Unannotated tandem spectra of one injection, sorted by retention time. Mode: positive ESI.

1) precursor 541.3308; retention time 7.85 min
69.065 4 / 81.064 4 / 86.092 21 / 95.080 5 / 97.060 3 / 97.096 8 / 104.103 8 / 107.083 4 / 109.098 7 / 121.097 6 / 123.114 5 / 124.995 3 / 135.115 7 / 146.980 100 / 181.023 5 / 184.073 25 / 240.099 5 / 339.222 4 / 339.290 86 / 340.294 15 / 485.264 29 / 486.261 4

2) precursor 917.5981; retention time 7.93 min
104.103 23 / 181.086 9 / 184.075 11 / 195.100 12 / 266.284 14 / 284.295 13 / 308.300 9 / 339.291 100 / 340.293 23 / 351.197 9 / 438.302 40 / 462.299 15 / 480.313 14 / 482.269 27 / 482.361 81 / 483.368 10 / 485.265 23 / 522.351 15 / 565.961 12 / 677.974 17 / 789.986 16 / 790.975 11

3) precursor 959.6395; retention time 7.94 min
104.102 25 / 184.073 38 / 185.079 3 / 258.109 2 / 266.286 3 / 284.295 2 / 339.287 9 / 438.295 6 / 482.359 8 / 485.264 5 / 486.272 2 / 504.348 10 / 522.356 100 / 523.360 26 / 524.365 7 / 544.338 4

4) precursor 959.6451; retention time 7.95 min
104.103 28 / 105.104 3 / 184.072 36 / 185.076 3 / 339.290 4 / 480.343 2 / 482.367 3 / 485.263 8 / 486.276 3 / 504.347 10 / 522.357 100 / 523.359 16 / 524.363 10 / 544.339 19 / 545.336 4

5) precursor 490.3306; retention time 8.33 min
70.061 5 / 81.064 5 / 93.067 7 / 95.083 8 / 98.979 7 / 99.041 8 / 105.064 6 / 109.094 5 / 113.056 8 / 121.099 10 / 123.037 5 / 123.079 7 / 123.114 5 / 137.057 5 / 155.008 13 / 318.316 100 / 319.321 32 / 320.325 5 / 336.326 30 / 337.326 9 / 472.319 7 / 490.333 7

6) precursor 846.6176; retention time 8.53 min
86.092 8 / 104.102 27 / 123.038 6 / 197.073 7 / 221.115 5 / 253.146 4 / 255.118 4 / 341.309 6 / 487.279 70 / 488.286 17 / 546.276 4 / 546.355 100 / 547.358 21 / 548.284 4 / 548.348 7

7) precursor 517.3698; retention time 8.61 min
123.040 8 / 123.077 5 / 137.055 5 / 153.052 6 / 171.034 6 / 181.079 13 / 184.073 9 / 517.374 100

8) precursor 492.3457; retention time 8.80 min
83.081 5 / 95.079 5 / 97.059 6 / 109.064 5 / 113.058 5 / 115.071 7 / 121.061 6 / 137.055 6 / 193.085 8 / 277.139 6 / 279.121 6 / 320.332 100 / 321.334 21 / 338.343 28 / 339.346 8 / 418.307 5 / 474.329 8 / 492.346 10

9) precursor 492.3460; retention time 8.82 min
70.059 3 / 81.065 3 / 84.077 3 / 95.082 5 / 98.979 3 / 109.098 6 / 121.099 2 / 123.038 5 / 155.007 6 / 179.067 3 / 184.072 3 / 265.143 2 / 295.152 2 / 320.331 100 / 321.334 35 / 322.335 2 / 338.342 30 / 339.346 8 / 418.306 8 / 419.308 3 / 474.333 6 / 492.344 11

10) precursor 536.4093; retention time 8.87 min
86.092 23 / 104.103 100 / 123.040 13 / 124.996 32 / 139.070 4 / 181.081 6 / 184.072 95 / 195.095 5 / 197.073 6 / 240.101 8 / 249.116 4 / 263.128 4 / 265.139 4 / 267.110 4 / 281.190 4 / 295.121 4 / 323.152 4 / 534.395 4 / 536.403 37

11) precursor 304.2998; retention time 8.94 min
80.046 14 / 304.299 100

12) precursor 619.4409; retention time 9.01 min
123.039 4 / 137.055 4 / 197.078 6 / 235.133 3 / 237.109 6 / 255.121 3 / 309.164 4 / 319.226 3 / 540.014 5 / 558.019 4 / 619.440 100

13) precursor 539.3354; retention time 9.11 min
69.067 5 / 83.080 6 / 93.065 4 / 95.081 5 / 97.096 4 / 98.981 15 / 104.102 5 / 107.081 4 / 109.097 5 / 123.036 4 / 123.114 5 / 137.055 5 / 155.008 16 / 173.020 6 / 177.086 5 / 277.143 4 / 279.120 5 / 281.136 5 / 293.288 8 / 367.322 100 / 368.327 32 / 369.339 4

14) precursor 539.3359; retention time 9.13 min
81.065 9 / 83.080 7 / 95.082 5 / 97.060 4 / 97.097 7 / 98.980 7 / 107.082 7 / 109.097 7 / 121.098 9 / 123.039 11 / 123.078 9 / 135.115 6 / 155.008 20 / 173.020 5 / 181.082 4 / 193.089 6 / 237.110 6 / 251.129 7 / 281.143 6 / 293.136 4 / 367.323 100 / 368.322 18

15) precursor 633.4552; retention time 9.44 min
123.040 13 / 137.054 8 / 179.068 6 / 181.083 6 / 198.081 6 / 251.122 6 / 293.152 6 / 321.124 5 / 329.148 9 / 375.278 5 / 631.455 5 / 633.458 100

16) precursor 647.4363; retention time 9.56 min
121.060 2 / 123.038 8 / 181.083 5 / 183.063 2 / 195.104 3 / 197.075 5 / 209.076 5 / 255.121 3 / 269.142 3 / 283.115 3 / 323.150 3 / 325.161 4 / 329.152 3 / 343.196 100 / 344.199 23 / 345.194 2 / 347.190 2 / 351.143 3 / 361.208 16 / 362.208 4 / 403.320 2 / 645.466 3

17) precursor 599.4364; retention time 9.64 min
123.038 10 / 123.077 4 / 165.048 4 / 181.081 15 / 195.097 4 / 197.077 5 / 209.076 8 / 221.114 7 / 223.094 8 / 237.110 7 / 255.118 5 / 265.153 3 / 293.166 3 / 319.195 56 / 320.208 9 / 323.147 5 / 325.161 6 / 329.159 5 / 337.206 100 / 338.210 16 / 355.217 8 / 597.329 4

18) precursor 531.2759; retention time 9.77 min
83.043 3 / 97.060 3 / 105.063 3 / 107.083 4 / 111.041 6 / 119.082 100 / 120.084 12 / 123.039 4 / 133.061 11 / 133.097 3 / 135.079 9 / 137.054 3 / 159.116 3 / 181.085 7 / 193.086 3 / 197.077 3 / 207.098 4 / 211.088 3 / 255.119 5 / 263.128 5 / 267.123 3 / 271.116 3

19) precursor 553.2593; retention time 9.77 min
123.040 9 / 123.078 9 / 137.130 5 / 165.085 4 / 181.082 6 / 197.078 7 / 237.108 12 / 249.107 4 / 251.121 4 / 251.146 5 / 267.122 5 / 293.107 4 / 353.158 5 / 379.174 5 / 419.188 9 / 550.634 4 / 551.277 5 / 553.257 100

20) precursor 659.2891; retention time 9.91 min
123.037 2 / 137.058 3 / 179.064 2 / 181.082 4 / 193.083 3 / 209.083 2 / 225.104 2 / 255.160 2 / 267.125 2 / 279.124 2 / 296.130 2 / 298.139 2 / 341.154 3 / 349.212 2 / 363.218 2 / 391.168 2 / 391.206 2 / 392.171 2 / 582.247 2 / 583.247 3 / 659.288 100

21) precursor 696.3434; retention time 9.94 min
123.037 6 / 184.070 4 / 193.079 6 / 197.081 7 / 277.142 4 / 337.025 9 / 379.217 3 / 383.192 4 / 393.090 19 / 397.181 4 / 399.198 4 / 469.119 6 / 525.179 18 / 526.190 8 / 581.245 45 / 582.244 11 / 583.246 4 / 637.307 23 / 638.316 10 / 659.290 100 / 660.289 24 / 692.507 5

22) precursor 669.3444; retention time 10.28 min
121.059 8 / 123.039 19 / 166.058 6 / 181.086 14 / 184.073 100 / 196.069 6 / 209.083 7 / 223.092 5 / 237.107 14 / 283.161 6 / 295.148 6 / 309.165 8 / 369.188 8 / 381.213 6

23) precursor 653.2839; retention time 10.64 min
83.044 6 / 99.021 31 / 123.037 8 / 137.055 6 / 147.114 28 / 193.079 7 / 197.001 8 / 273.033 6 / 329.097 23 / 330.101 7 / 353.001 36 / 385.161 7 / 409.065 80 / 410.070 15 / 411.065 6 / 485.097 9 / 541.157 67 / 542.166 13 / 597.221 100 / 598.226 28 / 599.216 8 / 653.287 42

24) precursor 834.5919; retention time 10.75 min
123.039 21 / 137.055 7 / 181.079 8 / 184.072 95 / 185.075 7 / 209.078 8 / 224.237 22 / 236.238 100 / 237.239 16 / 252.267 8 / 254.247 13 / 255.119 8 / 264.269 80 / 265.273 19 / 269.132 8 / 282.276 12 / 311.150 7 / 462.476 8 / 474.477 10 / 492.479 49 / 493.480 21 / 816.573 7

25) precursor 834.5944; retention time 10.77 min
123.039 22 / 137.053 10 / 184.072 97 / 197.075 10 / 209.076 7 / 224.237 12 / 236.237 100 / 237.239 14 / 254.251 12 / 255.124 10 / 263.129 6 / 264.269 70 / 265.271 11 / 282.283 10 / 353.157 6 / 397.190 6 / 415.193 6 / 455.223 6 / 474.468 20 / 476.483 7 / 492.477 48 / 493.484 17

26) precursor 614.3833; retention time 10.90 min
123.037 17 / 126.054 11 / 137.054 14 / 138.053 77 / 139.056 10 / 144.063 21 / 165.088 9 / 168.064 15 / 181.082 22 / 193.080 8 / 195.099 11 / 204.079 7 / 235.131 9 / 239.091 7 / 252.268 18 / 255.121 9 / 264.269 100 / 265.272 24 / 267.124 9 / 279.121 7 / 282.279 15 / 329.157 11

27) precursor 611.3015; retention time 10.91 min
123.039 18 / 126.051 9 / 138.053 62 / 139.049 6 / 163.071 6 / 165.050 7 / 168.064 12 / 179.103 8 / 181.082 6 / 186.074 8 / 204.083 9 / 223.096 7 / 237.111 11 / 252.268 6 / 253.105 7 / 264.269 100 / 265.273 18 / 282.280 20 / 295.148 11 / 309.132 11 / 309.163 10 / 365.196 6

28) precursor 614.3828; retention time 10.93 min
123.039 14 / 126.053 11 / 137.055 6 / 138.052 70 / 139.055 6 / 144.063 12 / 168.063 15 / 181.082 7 / 186.075 7 / 204.085 6 / 209.076 6 / 237.106 6 / 251.125 6 / 252.271 15 / 264.269 100 / 265.272 20 / 282.282 13 / 283.281 6 / 329.152 6 / 351.176 5 / 502.502 5 / 520.505 7

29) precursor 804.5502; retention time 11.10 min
86.093 4 / 123.039 7 / 124.998 5 / 137.054 4 / 146.979 11 / 179.067 5 / 181.081 4 / 184.071 100 / 185.074 6 / 197.074 6 / 207.100 4 / 209.083 5 / 221.115 4 / 255.121 4 / 309.130 4 / 325.157 3 / 367.170 4 / 599.507 4 / 621.487 21 / 621.536 4 / 622.497 7 / 745.475 6

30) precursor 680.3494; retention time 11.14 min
184.072 9 / 215.141 4 / 223.051 10 / 271.205 6 / 279.114 11 / 280.115 2 / 335.177 5 / 453.122 9 / 454.130 2 / 509.185 25 / 510.187 5 / 565.249 8 / 566.253 4 / 621.314 7 / 622.314 4 / 643.293 100 / 644.295 24

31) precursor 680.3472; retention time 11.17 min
123.037 4 / 181.086 2 / 184.072 28 / 185.075 9 / 193.081 3 / 195.101 3 / 209.080 2 / 223.051 8 / 223.093 3 / 255.120 3 / 271.205 5 / 279.115 8 / 335.176 8 / 453.119 8 / 509.185 20 / 510.189 5 / 538.517 3 / 565.248 7 / 621.310 4 / 622.324 4 / 643.293 100 / 644.295 17

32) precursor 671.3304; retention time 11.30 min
86.093 7 / 121.060 8 / 123.039 28 / 124.997 12 / 137.054 22 / 177.084 8 / 181.082 21 / 184.072 100 / 193.080 10 / 209.073 8 / 223.093 13 / 237.106 9 / 251.128 9 / 255.119 9 / 267.121 12 / 293.131 10 / 297.132 7 / 309.168 7 / 311.151 8 / 313.160 14 / 329.157 12 / 367.212 8

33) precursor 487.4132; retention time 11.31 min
95.043 2 / 121.061 3 / 123.036 3 / 181.078 2 / 195.094 3 / 197.078 3 / 209.080 4 / 221.113 3 / 223.096 3 / 251.123 3 / 255.122 4 / 283.111 2 / 297.129 3 / 431.350 3 / 485.392 10 / 487.414 100

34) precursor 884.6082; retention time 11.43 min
95.079 2 / 123.042 1 / 137.056 1 / 175.035 1 / 184.070 1 / 195.098 2 / 209.077 1 / 221.116 1 / 223.097 1 / 235.134 1 / 237.110 1 / 239.133 1 / 255.119 1 / 277.107 1 / 279.121 1 / 295.152 1 / 311.146 1 / 365.101 1 / 541.247 1 / 605.544 1 / 722.559 2 / 884.606 100

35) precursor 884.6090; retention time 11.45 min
123.041 1 / 137.056 1 / 138.064 1 / 153.051 1 / 184.075 2 / 193.081 1 / 195.100 1 / 209.079 1 / 223.100 1 / 237.121 1 / 253.108 1 / 265.104 1 / 267.116 1 / 279.121 1 / 293.132 1 / 347.097 1 / 365.100 1 / 441.207 1 / 551.284 1 / 722.555 1 / 723.558 1 / 884.609 100

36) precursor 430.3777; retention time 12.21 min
123.039 11 / 137.091 7 / 149.092 15 / 163.108 12 / 164.108 5 / 165.089 100 / 166.091 8 / 175.112 6 / 177.089 25 / 181.080 5 / 187.107 5 / 189.125 5 / 191.106 12 / 195.099 5 / 205.122 30 / 209.078 9 / 217.155 5 / 219.137 7 / 255.115 6 / 261.179 5 / 275.200 6 / 428.235 8

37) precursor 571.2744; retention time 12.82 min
121.059 42 / 123.039 100 / 137.055 32 / 181.082 69 / 183.062 27 / 193.083 33 / 195.098 39 / 197.077 36 / 209.077 41 / 211.092 25 / 221.116 30 / 223.097 20 / 235.128 20 / 237.110 35 / 253.104 35 / 255.121 72 / 295.152 34 / 311.151 20 / 313.163 26 / 325.163 44 / 329.158 26 / 569.495 36

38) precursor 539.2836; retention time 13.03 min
123.040 25 / 137.055 12 / 165.087 9 / 177.089 10 / 179.069 11 / 179.103 10 / 181.082 34 / 195.098 11 / 209.076 18 / 221.113 16 / 235.130 12 / 251.122 14 / 252.268 20 / 264.269 100 / 265.272 20 / 279.124 12 / 281.134 9 / 282.278 28 / 295.156 12 / 351.178 11 / 409.219 9 / 537.262 9

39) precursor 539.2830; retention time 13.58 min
121.059 4 / 123.039 7 / 137.056 3 / 163.073 3 / 181.082 4 / 193.084 3 / 195.097 5 / 209.076 6 / 221.118 3 / 235.131 3 / 237.110 5 / 251.123 3 / 279.157 3 / 281.295 16 / 282.280 100 / 283.283 15 / 284.287 3 / 293.138 3 / 295.144 3 / 299.305 15 / 300.308 3 / 309.165 3

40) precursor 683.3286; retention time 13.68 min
123.039 100 / 137.056 39 / 165.049 26 / 179.066 27 / 181.080 50 / 195.094 19 / 209.082 37 / 211.088 18 / 237.108 40 / 251.127 28 / 253.108 22 / 255.123 21 / 323.151 25 / 325.165 35 / 341.161 33 / 351.180 19 / 365.195 19 / 369.193 25 / 383.207 24 / 385.184 21 / 397.181 22 / 551.329 25

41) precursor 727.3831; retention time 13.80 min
123.038 20 / 137.055 9 / 181.080 10 / 183.064 10 / 193.083 6 / 197.078 10 / 209.078 9 / 223.092 9 / 251.125 12 / 253.139 6 / 255.120 10 / 293.134 9 / 295.150 6 / 313.160 7 / 325.164 6 / 365.199 6 / 369.193 9 / 381.186 6 / 385.185 8 / 685.434 100 / 686.440 30 / 687.439 9

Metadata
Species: Homo sapiens
Acquired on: maXis
Study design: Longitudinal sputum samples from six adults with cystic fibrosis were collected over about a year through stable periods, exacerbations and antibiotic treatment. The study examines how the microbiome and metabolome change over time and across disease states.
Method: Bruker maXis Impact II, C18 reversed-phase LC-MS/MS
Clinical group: cystic fibrosis
Extract: ethyl acetate and methanol
Material: sputum
Project: Longitudinal CF Sputum Samples
MassIVE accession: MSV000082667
